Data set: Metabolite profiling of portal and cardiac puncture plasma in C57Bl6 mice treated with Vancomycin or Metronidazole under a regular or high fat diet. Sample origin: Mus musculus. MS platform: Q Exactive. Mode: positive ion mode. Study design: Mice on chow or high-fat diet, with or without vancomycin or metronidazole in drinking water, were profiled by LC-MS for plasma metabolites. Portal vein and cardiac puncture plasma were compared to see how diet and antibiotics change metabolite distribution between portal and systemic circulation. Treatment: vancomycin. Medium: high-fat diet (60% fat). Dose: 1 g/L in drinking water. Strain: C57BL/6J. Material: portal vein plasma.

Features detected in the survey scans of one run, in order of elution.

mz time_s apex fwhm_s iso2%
114.986 79 3.9e5 2 -
85.039 79 2.6e5 25 -
79.021 80 9.2e5 2 -
114.986 80 4.9e5 1 -
217.103 80 2.8e5 10 -
74.096 82 8.5e5 4 -
114.986 82 6.3e5 1 -
135.101 82 2.9e5 20 -
114.091 82 2.3e5 16 -
79.021 82 9.8e5 6 -
312.885 82 7.2e5 6 -
508.788 82 3.8e5 6 -
506.791 82 4.0e5 6 -
409.838 82 2.0e5 6 -
310.887 83 7.7e5 6 -
116.984 83 6.8e5 4 -
114.986 83 6.8e5 2 -
510.786 83 1.9e5 6 -
504.792 83 1.9e5 6 -
308.890 83 2.4e5 6 -
116.984 84 6.7e5 2 -
130.060 84 3.9e5 3 -
314.883 84 2.3e5 6 -
163.132 85 7.7e5 24 -
171.148 85 4.9e5 22 -
239.147 86 8.9e5 76 -
300.199 86 3.8e5 77 -
76.733 90 2.9e5 1 -
319.224 90 4.5e5 5 -
147.116 90 3.1e5 7 -
688.596 90 3.0e5 6 -
311.219 90 2.5e5 5 -
149.132 90 2.5e5 8 -
696.588 91 2.1e5 5 -
367.333 91 8.5e5 7 33
295.225 91 7.7e5 6 -
161.132 91 4.8e5 7 -
76.733 91 4.1e5 1 -
277.214 91 2.7e5 9 -
293.209 91 2.5e5 7 -
76.732 91 2.3e5 1 -
776.224 91 3.7e5 3 53
684.197 91 2.3e5 3 -
768.570 91 2.1e5 5 26
76.845 91 2.0e5 6 -
257.225 91 1.9e5 7 -
532.437 92 1.2e6 5 -
515.410 92 4.5e5 5 -
383.328 92 4.0e5 8 -
698.603 92 2.5e5 5 -
664.598 92 1.9e5 7 -
175.147 92 3.4e5 8 -
708.506 92 2.7e5 4 14
637.555 92 2.1e5 5 -
662.567 92 2.2e5 4 -
219.209 92 2.1e5 7 -
144.981 92 2.1e5 3 -
680.474 92 1.8e6 5 13
536.163 92 8.7e5 3 34
219.173 92 7.2e5 5 -
702.207 92 5.8e5 3 48
658.536 92 5.7e5 5 -
610.179 92 5.1e5 4 37
74.096 92 4.0e5 7 -
76.733 92 3.8e5 4 -
660.551 92 3.4e5 5 -
693.622 92 2.9e5 7 -
610.536 92 1.9e5 5 -
638.332 93 5.9e5 5 11
634.536 93 3.9e5 5 -
636.551 93 4.4e5 5 -
243.209 93 3.2e5 7 -
628.190 93 7.2e5 3 39
621.305 93 4.5e5 4 -
516.425 93 2.8e5 5 -
638.567 93 2.0e5 5 -
146.980 93 5.2e5 1 -
371.099 94 1.0e6 4 19
554.172 94 6.5e5 4 36
419.314 94 5.5e5 5 -
688.493 94 2.4e5 4 -
531.272 95 4.4e5 4 -
548.298 95 3.5e5 4 -
423.344 95 3.3e5 4 -
223.062 95 4.6e5 5 -
660.463 95 3.1e5 4 -
637.300 95 1.9e6 5 8
202.016 95 4.3e5 3 -
475.377 95 4.1e5 4 -
363.250 95 3.9e5 4 -
758.498 95 3.5e5 4 -
463.128 95 3.4e5 3 22
682.357 95 3.2e5 4 -
488.392 95 3.1e5 6 -
646.448 95 2.6e5 4 -
574.428 95 2.5e5 3 -
393.203 95 2.5e5 4 -
445.117 95 2.4e5 5 25
583.382 95 1.9e5 6 -
377.226 96 4.1e5 4 -
745.511 96 3.7e5 4 -
632.432 96 3.3e5 4 -
502.408 96 3.1e5 4 -
297.080 96 3.0e5 4 -
248.021 96 2.2e5 3 -
473.316 96 2.2e5 3 -
474.376 96 6.6e5 4 -
420.329 96 5.9e5 4 -
730.468 96 2.9e5 4 -
403.230 96 2.6e5 3 -
447.381 96 1.9e5 5 -
144.981 96 1.2e6 1 -
146.980 96 7.6e5 2 -
461.396 96 3.1e5 4 -
457.350 96 2.6e5 3 -
353.118 96 2.3e5 4 -
560.411 96 2.2e5 4 -
572.412 96 3.3e5 4 -
744.483 96 2.7e5 4 -
558.396 97 1.7e6 4 -
544.382 97 1.2e6 4 -
446.345 97 1.1e6 3 -
460.360 97 1.1e6 3 -
732.483 97 5.8e5 4 -
746.498 97 5.6e5 4 -
518.402 97 4.2e5 4 -
723.423 97 3.8e5 3 -
533.386 97 3.5e5 4 -
431.350 97 2.9e5 4 -
397.292 97 1.1e6 4 -
172.115 97 1.0e6 5 -
443.334 97 4.6e5 4 -
437.285 97 4.3e5 3 -
546.398 97 3.6e5 4 -
501.376 97 3.4e5 4 -
535.321 97 3.2e5 3 -
458.344 97 3.0e5 3 -
395.276 97 2.4e5 4 -
516.386 97 2.3e5 4 -
313.141 97 2.0e5 3 -
405.370 97 2.0e5 4 -
241.215 97 1.9e5 4 -
281.246 97 4.4e5 6 -
430.313 97 2.1e6 3 -
227.199 97 1.5e6 4 -
506.236 97 1.3e6 3 -
413.287 97 1.2e6 3 -
182.080 97 1.2e6 3 -
518.366 97 1.1e6 5 -
401.287 97 8.6e5 4 -
532.381 97 8.5e5 4 -
299.256 97 7.0e5 5 -
149.023 97 6.3e5 5 -
512.283 97 6.1e5 2 -
204.086 97 5.0e5 7 -
150.054 97 4.8e5 3 -
337.141 97 4.1e5 3 -
225.184 97 3.8e5 5 -
385.329 97 3.5e5 3 -
501.340 97 3.3e5 4 -
444.329 97 2.8e5 3 -
205.085 97 2.4e5 3 -
489.208 97 2.4e5 3 -
251.045 97 2.3e5 3 -
222.096 97 2.0e5 5 -
404.298 98 2.8e6 3 3
502.335 98 1.9e6 5 -
418.314 98 1.1e6 3 -
516.350 98 1.1e6 4 -
279.157 98 7.7e5 3 -
590.386 98 7.3e5 5 -
556.271 98 6.8e5 3 -
695.392 98 2.9e5 4 -
371.313 98 2.7e5 7 -
519.404 98 2.5e5 5 -
345.254 98 2.1e5 3 -
409.254 98 2.1e5 3 -
504.387 98 2.0e5 3 -
704.452 98 1.5e6 4 12
163.074 98 1.5e6 3 -
387.272 98 1.1e6 3 -
790.524 98 9.9e5 3 16
490.371 98 5.7e5 3 -
668.250 98 2.8e5 4 -
473.344 98 2.7e5 3 -
455.334 98 2.5e5 3 -
515.356 98 2.2e5 4 -
199.168 98 1.2e6 4 -
445.365 98 6.9e5 8 -
321.164 98 6.2e5 2 -
716.452 98 6.1e5 3 -
343.152 98 5.8e5 3 -
507.239 98 4.5e5 3 -
618.416 98 4.3e5 5 -
297.240 98 3.8e5 5 -
474.339 98 3.8e5 5 -
116.052 98 3.5e5 4 -
269.246 98 3.2e5 4 -
488.355 98 2.8e5 3 -
577.375 98 2.2e5 5 -
